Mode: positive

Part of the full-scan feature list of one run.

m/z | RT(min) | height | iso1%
555.565 | 15.97 | 2.8e1 | -
496.483 | 15.97 | 2.7e1 | -
484.387 | 15.97 | 2.0e1 | -
182.968 | 15.97 | 4.2e1 | -
652.663 | 15.97 | 3.7e1 | -
633.621 | 15.97 | 3.5e1 | -
535.496 | 15.97 | 3.3e1 | -
551.534 | 15.97 | 3.0e1 | -
569.574 | 15.97 | 2.5e1 | -
661.651 | 15.97 | 2.2e1 | -
547.483 | 15.97 | 1.3e1 | -
124.089 | 15.97 | 9.1e0 | -
595.589 | 15.98 | 4.1e1 | -
285.306 | 15.98 | 3.8e1 | -
635.632 | 15.98 | 3.6e1 | -
624.648 | 15.98 | 3.5e1 | -
565.545 | 15.98 | 3.1e1 | -
670.631 | 15.98 | 2.7e1 | -
813.510 | 15.98 | 2.6e1 | -
562.536 | 15.99 | 4.9e1 | -
609.613 | 15.99 | 3.9e1 | -
591.567 | 15.99 | 3.5e1 | -
649.636 | 15.99 | 3.2e1 | -
623.635 | 15.99 | 2.4e1 | -
663.677 | 15.99 | 2.3e1 | -
645.623 | 15.99 | 2.2e1 | -
573.510 | 15.99 | 2.1e1 | -
103.957 | 15.99 | 2.0e1 | -
507.463 | 15.99 | 1.7e1 | -
526.423 | 15.99 | 1.5e1 | -
500.529 | 15.99 | 1.4e1 | -
182.963 | 16.00 | 4.0e1 | -
642.587 | 16.00 | 2.9e1 | -
141.959 | 16.00 | 2.5e1 | -
668.628 | 16.00 | 2.0e1 | -
691.689 | 16.00 | 1.8e1 | -
626.658 | 16.00 | 1.4e1 | -
937.577 | 16.00 | 1.2e1 | -
602.567 | 16.01 | 4.3e1 | -
537.526 | 16.01 | 2.9e1 | -
700.678 | 16.01 | 2.2e1 | -
506.477 | 16.01 | 2.0e1 | -
102.128 | 16.01 | 2.0e1 | -
484.489 | 16.01 | 1.8e1 | -
751.535 | 16.01 | 1.7e1 | -
149.024 | 16.01 | 1.6e1 | -
141.988 | 16.02 | 3.6e1 | -
534.496 | 16.02 | 3.3e1 | -
661.637 | 16.02 | 3.0e1 | -
659.619 | 16.02 | 2.2e1 | -
677.685 | 16.02 | 1.9e1 | -
587.507 | 16.02 | 1.6e1 | -
632.618 | 16.02 | 5.0e1 | -
607.603 | 16.02 | 4.7e1 | -
652.672 | 16.02 | 3.8e1 | -
556.578 | 16.02 | 2.6e1 | -
702.680 | 16.02 | 2.4e1 | -
546.495 | 16.02 | 2.2e1 | -
584.619 | 16.02 | 2.0e1 | -
572.517 | 16.02 | 1.5e1 | -
470.461 | 16.02 | 1.5e1 | -
719.735 | 16.02 | 1.1e1 | -
223.989 | 16.03 | 2.1e1 | -
671.619 | 16.03 | 1.9e1 | -
528.556 | 16.03 | 1.9e1 | -
497.490 | 16.03 | 1.7e1 | -
579.561 | 16.04 | 3.8e1 | -
574.526 | 16.04 | 3.3e1 | -
603.564 | 16.04 | 2.9e1 | -
654.586 | 16.04 | 2.9e1 | 53
537.517 | 16.04 | 2.8e1 | -
643.601 | 16.04 | 2.5e1 | -
561.511 | 16.04 | 2.5e1 | -
758.577 | 16.04 | 1.7e1 | -
327.246 | 16.04 | 1.0e1 | -
597.497 | 16.04 | 9.1e0 | -
619.592 | 16.05 | 3.4e1 | -
686.658 | 16.05 | 3.1e1 | -
645.605 | 16.05 | 2.7e1 | -
670.620 | 16.05 | 2.5e1 | -
101.010 | 16.05 | 1.9e1 | -
612.547 | 16.05 | 1.8e1 | -
600.535 | 16.06 | 3.9e1 | -
666.698 | 16.06 | 3.2e1 | -
535.503 | 16.06 | 2.6e1 | -
570.595 | 16.06 | 2.5e1 | -
674.662 | 16.07 | 3.7e1 | -
714.684 | 16.07 | 2.4e1 | -
732.729 | 16.07 | 1.6e1 | -
703.687 | 16.07 | 1.5e1 | -
676.679 | 16.08 | 4.0e1 | -
313.239 | 16.08 | 2.7e1 | -
186.984 | 16.08 | 2.6e1 | -
523.499 | 16.08 | 2.6e1 | -
573.517 | 16.08 | 1.8e1 | -
526.434 | 16.08 | 1.6e1 | -
142.989 | 16.08 | 1.4e1 | -
524.520 | 16.08 | 5.0e1 | -
536.521 | 16.08 | 4.7e1 | -
562.539 | 16.08 | 4.4e1 | -
567.570 | 16.08 | 3.6e1 | -
521.489 | 16.08 | 2.3e1 | -
339.349 | 16.08 | 2.2e1 | -
716.700 | 16.08 | 2.2e1 | -
112.088 | 16.08 | 1.6e1 | -
544.482 | 16.08 | 1.5e1 | -
660.641 | 16.09 | 4.4e1 | -
591.560 | 16.09 | 4.3e1 | -
584.510 | 16.09 | 2.5e1 | -
689.674 | 16.09 | 2.1e1 | -
533.495 | 16.09 | 1.7e1 | -
758.587 | 16.09 | 1.7e1 | -
595.603 | 16.10 | 3.4e1 | -
603.558 | 16.10 | 3.1e1 | -
600.548 | 16.10 | 3.0e1 | -
357.262 | 16.10 | 2.9e1 | -
597.624 | 16.10 | 2.4e1 | -
384.352 | 16.10 | 2.3e1 | -
102.131 | 16.10 | 2.2e1 | -
679.685 | 16.10 | 1.8e1 | -
625.545 | 16.10 | 1.2e1 | -
610.616 | 16.11 | 4.8e1 | -
631.593 | 16.11 | 3.3e1 | -
589.554 | 16.11 | 3.0e1 | -
542.562 | 16.11 | 2.4e1 | -
223.994 | 16.11 | 2.3e1 | -
673.646 | 16.11 | 2.1e1 | -
273.176 | 16.11 | 1.6e1 | -
752.515 | 16.11 | 9.1e0 | -
630.591 | 16.12 | 4.5e1 | -
588.542 | 16.12 | 4.3e1 | -
690.681 | 16.12 | 3.1e1 | -
687.667 | 16.12 | 2.0e1 | -
103.960 | 16.12 | 1.9e1 | -
245.886 | 16.12 | 1.8e1 | -
608.419 | 16.12 | 1.0e1 | -
638.660 | 16.13 | 4.6e1 | -
111.521 | 16.13 | 3.7e1 | -
628.578 | 16.13 | 3.6e1 | -
498.499 | 16.13 | 2.8e1 | -
701.670 | 16.13 | 2.0e1 | -
429.325 | 16.13 | 1.6e1 | -
497.478 | 16.13 | 1.3e1 | -
136.027 | 16.13 | 1.3e1 | -
581.584 | 16.13 | 4.3e1 | -
605.584 | 16.13 | 4.2e1 | -
635.630 | 16.13 | 4.2e1 | -
560.518 | 16.13 | 4.1e1 | -
677.683 | 16.13 | 2.8e1 | -
286.901 | 16.13 | 8.1e0 | -
512.521 | 16.14 | 3.2e1 | -
217.109 | 16.14 | 2.0e1 | -
473.353 | 16.14 | 1.4e1 | -
464.402 | 16.14 | 1.0e1 | -
672.636 | 16.15 | 3.6e1 | -
182.964 | 16.15 | 2.6e1 | -
525.523 | 16.15 | 2.5e1 | -
145.953 | 16.15 | 2.1e1 | -
660.479 | 16.15 | 1.5e1 | -
591.424 | 16.15 | 1.4e1 | -
543.448 | 16.15 | 1.3e1 | -
761.597 | 16.15 | 1.1e1 | -
241.890 | 16.15 | 9.1e0 | -
146.983 | 16.16 | 4.4e1 | -
664.669 | 16.16 | 4.0e1 | -
621.607 | 16.16 | 3.5e1 | -
401.282 | 16.16 | 3.0e1 | -
523.502 | 16.16 | 2.8e1 | -
526.529 | 16.16 | 2.6e1 | -
102.128 | 16.16 | 2.4e1 | -
640.552 | 16.16 | 2.2e1 | -
702.695 | 16.16 | 2.2e1 | -
571.599 | 16.16 | 1.3e1 | -
751.520 | 16.16 | 1.0e1 | -
101.509 | 16.16 | 1.0e1 | -
596.610 | 16.17 | 4.9e1 | -
591.564 | 16.17 | 3.9e1 | -
541.555 | 16.17 | 2.2e1 | -
341.259 | 16.17 | 1.8e1 | -
510.502 | 16.18 | 3.9e1 | -
700.675 | 16.18 | 3.3e1 | -
623.625 | 16.18 | 3.1e1 | -
484.476 | 16.18 | 2.6e1 | -
140.997 | 16.18 | 2.6e1 | -
473.348 | 16.18 | 2.1e1 | -
686.668 | 16.18 | 2.0e1 | -
547.507 | 16.18 | 1.8e1 | -
558.509 | 16.18 | 1.6e1 | -
149.025 | 16.18 | 1.0e1 | -
319.305 | 16.19 | 4.2e1 | -
560.525 | 16.19 | 3.3e1 | -
642.604 | 16.19 | 3.1e1 | -
649.640 | 16.19 | 3.0e1 | -
245.881 | 16.19 | 1.2e1 | -
652.654 | 16.19 | 4.7e1 | -
565.552 | 16.19 | 3.7e1 | -
526.538 | 16.19 | 2.9e1 | -
310.317 | 16.19 | 2.7e1 | -
445.325 | 16.19 | 2.3e1 | -
573.523 | 16.19 | 2.1e1 | -
676.660 | 16.20 | 3.7e1 | -
678.683 | 16.20 | 3.4e1 | -
688.672 | 16.20 | 3.2e1 | -
551.536 | 16.20 | 3.1e1 | -
539.533 | 16.20 | 2.6e1 | -
572.518 | 16.20 | 2.5e1 | -
528.563 | 16.20 | 1.2e1 | -
658.624 | 16.21 | 4.2e1 | -
660.644 | 16.21 | 4.1e1 | -
603.561 | 16.21 | 3.8e1 | -
593.589 | 16.21 | 3.7e1 | -
536.512 | 16.21 | 3.6e1 | -
534.494 | 16.21 | 3.3e1 | -
589.551 | 16.21 | 3.0e1 | -
647.626 | 16.21 | 3.0e1 | -
597.614 | 16.21 | 2.8e1 | -
587.528 | 16.21 | 2.6e1 | -
691.686 | 16.21 | 2.2e1 | -
657.625 | 16.21 | 1.3e1 | -
649.421 | 16.21 | 9.1e0 | -
548.517 | 16.22 | 4.9e1 | -
656.608 | 16.22 | 3.0e1 | -
561.514 | 16.22 | 2.8e1 | -
583.593 | 16.22 | 2.3e1 | -
659.618 | 16.22 | 2.0e1 | -
571.497 | 16.22 | 1.9e1 | -
494.465 | 16.22 | 1.8e1 | -
371.282 | 16.22 | 1.5e1 | -
102.093 | 16.22 | 1.2e1 | -
142.990 | 16.23 | 1.7e1 | -
245.886 | 16.23 | 1.6e1 | -
171.154 | 16.23 | 1.3e1 | -
664.679 | 16.24 | 3.8e1 | -
553.546 | 16.24 | 3.8e1 | -
535.498 | 16.24 | 2.6e1 | -
547.490 | 16.24 | 2.5e1 | -
704.698 | 16.24 | 2.3e1 | -
542.555 | 16.24 | 2.1e1 | -
775.596 | 16.24 | 8.1e0 | -
184.989 | 16.24 | 4.5e1 | -
560.516 | 16.24 | 3.3e1 | -
678.696 | 16.24 | 3.2e1 | -
670.619 | 16.24 | 2.7e1 | -
615.557 | 16.24 | 2.7e1 | -
675.665 | 16.24 | 2.2e1 | -
599.536 | 16.24 | 1.8e1 | -
112.088 | 16.24 | 1.7e1 | -
136.023 | 16.24 | 1.6e1 | -
708.511 | 16.24 | 1.3e1 | -
215.130 | 16.24 | 1.1e1 | -
579.570 | 16.25 | 4.1e1 | -
519.469 | 16.25 | 1.9e1 | -
273.174 | 16.25 | 1.5e1 | -
507.473 | 16.25 | 1.4e1 | -
228.201 | 16.25 | 9.1e0 | -
644.614 | 16.26 | 4.9e1 | -
674.651 | 16.26 | 4.3e1 | -
522.498 | 16.26 | 3.5e1 | -
600.542 | 16.26 | 3.2e1 | -
532.472 | 16.26 | 2.6e1 | -
590.569 | 16.27 | 5.0e1 | -
574.524 | 16.27 | 3.9e1 | -
603.553 | 16.27 | 3.9e1 | -
661.650 | 16.27 | 2.7e1 | -
629.570 | 16.27 | 2.5e1 | -
584.613 | 16.27 | 2.2e1 | -
705.532 | 16.27 | 1.4e1 | -
493.437 | 16.27 | 1.3e1 | -
250.183 | 16.27 | 1.3e1 | -
645.602 | 16.28 | 3.2e1 | -
684.645 | 16.28 | 2.5e1 | -
413.272 | 16.28 | 2.4e1 | -
558.513 | 16.28 | 2.0e1 | -
147.938 | 16.28 | 1.4e1 | -
591.573 | 16.29 | 3.5e1 | -
577.554 | 16.29 | 3.4e1 | -
534.503 | 16.29 | 3.0e1 | -
706.710 | 16.29 | 2.8e1 | -
627.569 | 16.29 | 2.5e1 | -
682.621 | 16.29 | 2.3e1 | -
243.884 | 16.29 | 2.3e1 | -
598.609 | 16.29 | 2.3e1 | -
482.389 | 16.29 | 1.5e1 | -
467.429 | 16.29 | 1.2e1 | -
652.670 | 16.29 | 4.3e1 | -
619.604 | 16.29 | 3.9e1 | -
524.506 | 16.29 | 3.5e1 | -
563.537 | 16.29 | 3.2e1 | -
570.463 | 16.29 | 2.6e1 | -
663.671 | 16.29 | 2.6e1 | -
484.392 | 16.29 | 1.7e1 | -
616.570 | 16.30 | 4.6e1 | -
357.266 | 16.30 | 3.5e1 | -
609.611 | 16.30 | 3.4e1 | -
623.627 | 16.30 | 3.2e1 | -
584.598 | 16.30 | 3.1e1 | -
535.489 | 16.30 | 2.9e1 | -
637.651 | 16.30 | 2.6e1 | -
651.650 | 16.30 | 2.4e1 | -
223.992 | 16.30 | 1.8e1 | -
495.465 | 16.30 | 1.2e1 | -
644.603 | 16.31 | 3.8e1 | -
659.621 | 16.31 | 2.7e1 | -
273.169 | 16.31 | 1.9e1 | -
588.549 | 16.32 | 4.1e1 | -
525.526 | 16.32 | 2.3e1 | -
526.434 | 16.32 | 1.9e1 | -
708.721 | 16.32 | 1.6e1 | -
105.956 | 16.32 | 1.4e1 | -
593.583 | 16.33 | 3.9e1 | -
536.520 | 16.33 | 3.8e1 | -
597.614 | 16.33 | 2.8e1 | -
511.505 | 16.33 | 1.9e1 | -
557.590 | 16.33 | 1.3e1 | -
770.728 | 16.33 | 1.2e1 | -
761.727 | 16.33 | 1.1e1 | -
577.546 | 16.34 | 4.3e1 | -
560.523 | 16.34 | 3.3e1 | -
670.639 | 16.34 | 2.9e1 | -
675.660 | 16.34 | 2.4e1 | -
569.594 | 16.34 | 2.3e1 | -
339.349 | 16.34 | 2.2e1 | -
336.316 | 16.34 | 2.1e1 | -
671.634 | 16.34 | 1.9e1 | -
528.551 | 16.34 | 1.6e1 | -
705.518 | 16.34 | 1.3e1 | -
102.086 | 16.35 | 2.5e1 | -
243.888 | 16.35 | 2.3e1 | -
494.469 | 16.35 | 1.8e1 | -
217.108 | 16.35 | 1.8e1 | -
505.453 | 16.35 | 1.7e1 | -
506.473 | 16.35 | 1.4e1 | -
605.575 | 16.35 | 4.1e1 | -
510.500 | 16.35 | 3.2e1 | -
518.471 | 16.35 | 1.9e1 | -
519.447 | 16.35 | 1.6e1 | -
601.538 | 16.36 | 3.2e1 | -
672.633 | 16.36 | 3.2e1 | -
399.303 | 16.36 | 3.1e1 | -
631.591 | 16.36 | 2.7e1 | -
546.498 | 16.36 | 2.6e1 | -
679.452 | 16.36 | 1.8e1 | -
598.642 | 16.36 | 1.6e1 | -
514.534 | 16.36 | 1.5e1 | -
591.558 | 16.37 | 3.8e1 | -
700.666 | 16.37 | 2.5e1 | -
697.643 | 16.37 | 1.9e1 | -
487.370 | 16.37 | 1.8e1 | -
671.617 | 16.37 | 1.8e1 | -
145.956 | 16.37 | 1.5e1 | -
751.501 | 16.37 | 1.3e1 | -
616.452 | 16.37 | 1.2e1 | -
112.521 | 16.37 | 1.1e1 | -
536.510 | 16.38 | 4.1e1 | -
637.638 | 16.38 | 3.2e1 | -
549.520 | 16.38 | 2.6e1 | -
649.647 | 16.38 | 2.4e1 | -
575.518 | 16.38 | 2.3e1 | -
331.201 | 16.38 | 1.2e1 | -
582.600 | 16.39 | 5.0e1 | 53
607.595 | 16.39 | 4.1e1 | -
581.585 | 16.39 | 4.0e1 | -
617.565 | 16.39 | 3.9e1 | -
522.493 | 16.39 | 3.4e1 | -
385.296 | 16.39 | 2.7e1 | -
103.958 | 16.39 | 2.6e1 | -
673.647 | 16.39 | 2.4e1 | -
111.522 | 16.39 | 2.4e1 | -
532.487 | 16.39 | 2.3e1 | -
639.664 | 16.39 | 2.1e1 | -
571.491 | 16.39 | 1.6e1 | -
575.397 | 16.39 | 1.1e1 | -
543.571 | 16.39 | 1.0e1 | -
658.623 | 16.40 | 4.2e1 | -
676.676 | 16.40 | 3.9e1 | -
509.470 | 16.40 | 1.9e1 | -
746.744 | 16.40 | 1.5e1 | -
472.490 | 16.40 | 8.1e0 | -
664.672 | 16.40 | 4.4e1 | -
182.193 | 16.40 | 3.7e1 | -
688.665 | 16.40 | 3.4e1 | -
553.551 | 16.40 | 3.4e1 | -
534.495 | 16.40 | 2.9e1 | -
658.503 | 16.40 | 1.2e1 | -
357.266 | 16.41 | 3.7e1 | -
837.587 | 16.41 | 3.0e1 | -
112.088 | 16.41 | 3.0e1 | -
647.628 | 16.41 | 2.7e1 | -
537.528 | 16.41 | 2.2e1 | -
129.991 | 16.41 | 1.3e1 | -
171.151 | 16.41 | 1.1e1 | -
146.982 | 16.42 | 3.5e1 | -
563.534 | 16.42 | 3.2e1 | -
682.644 | 16.42 | 2.5e1 | -
401.289 | 16.42 | 2.5e1 | -
473.349 | 16.42 | 2.4e1 | -
366.330 | 16.42 | 1.5e1 | -
662.655 | 16.43 | 4.7e1 | -
536.523 | 16.43 | 3.6e1 | -
603.548 | 16.43 | 3.5e1 | -
